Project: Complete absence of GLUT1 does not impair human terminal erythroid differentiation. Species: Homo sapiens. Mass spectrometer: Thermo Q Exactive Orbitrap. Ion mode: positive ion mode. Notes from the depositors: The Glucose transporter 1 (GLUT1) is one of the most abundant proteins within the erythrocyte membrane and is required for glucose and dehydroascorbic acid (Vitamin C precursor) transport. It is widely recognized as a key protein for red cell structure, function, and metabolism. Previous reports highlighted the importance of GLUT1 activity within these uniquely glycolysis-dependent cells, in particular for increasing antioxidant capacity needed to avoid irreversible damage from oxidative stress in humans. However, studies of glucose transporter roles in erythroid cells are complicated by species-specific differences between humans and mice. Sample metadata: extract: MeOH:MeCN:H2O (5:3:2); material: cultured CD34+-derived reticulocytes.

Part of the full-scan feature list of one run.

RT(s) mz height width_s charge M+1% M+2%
239 109.962 1.3e5 11 - - -
239 243.395 1.2e5 7 - - -
239 262.877 1.2e5 10 - - -
239 96.011 1.1e5 5 - - -
239 140.981 1.1e5 6 - - -
239 261.894 1.0e5 6 - - -
239 101.012 1.0e5 6 - - -
239 172.862 8.1e4 8 - - -
239 199.029 7.3e4 3 - - -
239 201.865 6.2e4 6 - - -
239 404.816 5.7e4 2 - - -
239 196.993 5.7e4 8 - - -
240 247.943 1.7e5 11 - - -
240 155.967 1.1e5 13 - - -
240 213.946 9.1e4 3 - - -
240 121.957 7.9e4 10 - - -
240 87.505 7.7e4 9 - - -
240 99.970 6.7e4 10 - - -
240 88.076 5.7e4 2 - - -
240 116.976 5.6e4 3 - - -
240 466.722 4.8e4 3 - - -
240 166.991 2.6e5 9 - - -
240 129.979 2.4e5 12 - - -
240 151.937 2.2e5 18 - - -
240 157.974 2.0e5 12 - - -
240 105.954 1.8e5 11 - - -
240 150.988 1.7e5 2 - - -
240 109.970 1.5e5 5 - - -
240 142.956 1.5e5 12 - - -
240 779.700 1.1e5 4 - - -
240 336.802 1.1e5 6 - - -
240 73.938 1.1e5 12 - - -
240 244.907 1.1e5 7 - - -
240 135.970 1.0e5 7 - - -
240 128.971 8.6e4 9 - - -
240 271.894 7.6e4 5 - - -
240 257.898 7.4e4 4 - - -
240 91.997 5.8e4 4 - - -
240 147.984 5.7e4 7 - - -
240 204.941 1.8e5 7 - - -
240 124.978 1.3e5 11 - - -
240 140.966 7.9e4 7 - - -
240 136.966 7.7e4 6 - - -
240 181.978 7.0e4 3 - - -
240 224.988 6.4e4 3 - - -
240 252.400 5.5e4 3 - - -
240 102.092 5.2e4 3 - - -
241 143.039 2.1e5 17 - - -
241 127.961 2.1e5 6 - - -
241 200.972 2.1e5 18 - - -
241 145.973 1.2e5 5 - - -
241 138.957 1.1e5 19 - - -
241 327.918 1.0e5 5 - - -
241 130.933 7.5e4 8 - - -
241 67.936 7.5e4 8 - - -
241 84.064 7.3e4 8 - - -
241 96.972 6.8e4 8 - - -
241 119.515 4.8e4 3 - - -
241 234.956 2.3e5 19 - - -
241 110.954 1.9e5 16 - - -
241 184.428 9.1e4 7 - - -
241 179.991 7.8e4 9 - - -
241 127.980 7.5e4 11 - - -
241 118.943 6.4e4 10 - - -
241 117.980 6.3e4 7 - - -
241 142.950 6.2e4 6 - - -
241 86.506 6.1e4 1 - - -
241 170.973 4.9e4 5 - - -
241 98.017 1.4e5 10 - - -
241 90.948 1.2e5 20 - - -
241 165.994 9.8e4 7 - - -
241 74.033 7.3e4 3 - - -
242 133.975 1.7e5 2 - - -
242 86.007 1.6e5 29 - - -
242 142.967 1.5e5 16 - - -
242 225.889 1.0e5 7 - - -
242 117.967 9.6e4 4 - - -
242 120.965 8.0e4 12 - - -
242 102.013 7.8e4 7 - - -
242 168.998 7.7e4 7 - - -
242 102.128 6.3e4 9 - - -
242 284.910 5.6e4 4 - - -
242 144.962 4.9e4 6 - - -
242 206.938 4.4e4 11 - - -
242 68.496 2.2e5 12 - - -
242 105.520 9.5e4 11 - - -
242 74.531 7.8e4 9 - - -
242 171.959 6.5e4 7 - - -
242 151.986 5.5e4 4 - - -
242 276.863 4.5e4 5 - - -
242 87.506 1.3e5 9 - - -
242 173.956 1.0e5 5 - - -
242 245.855 8.2e4 6 - - -
242 70.959 5.6e4 6 - - -
242 224.881 5.0e4 5 - - -
242 108.525 4.7e4 4 - - -
242 137.483 4.1e4 6 - - -
242 151.941 3.6e4 15 - - -
243 77.501 1.9e5 8 - - -
243 123.964 1.7e5 15 - - -
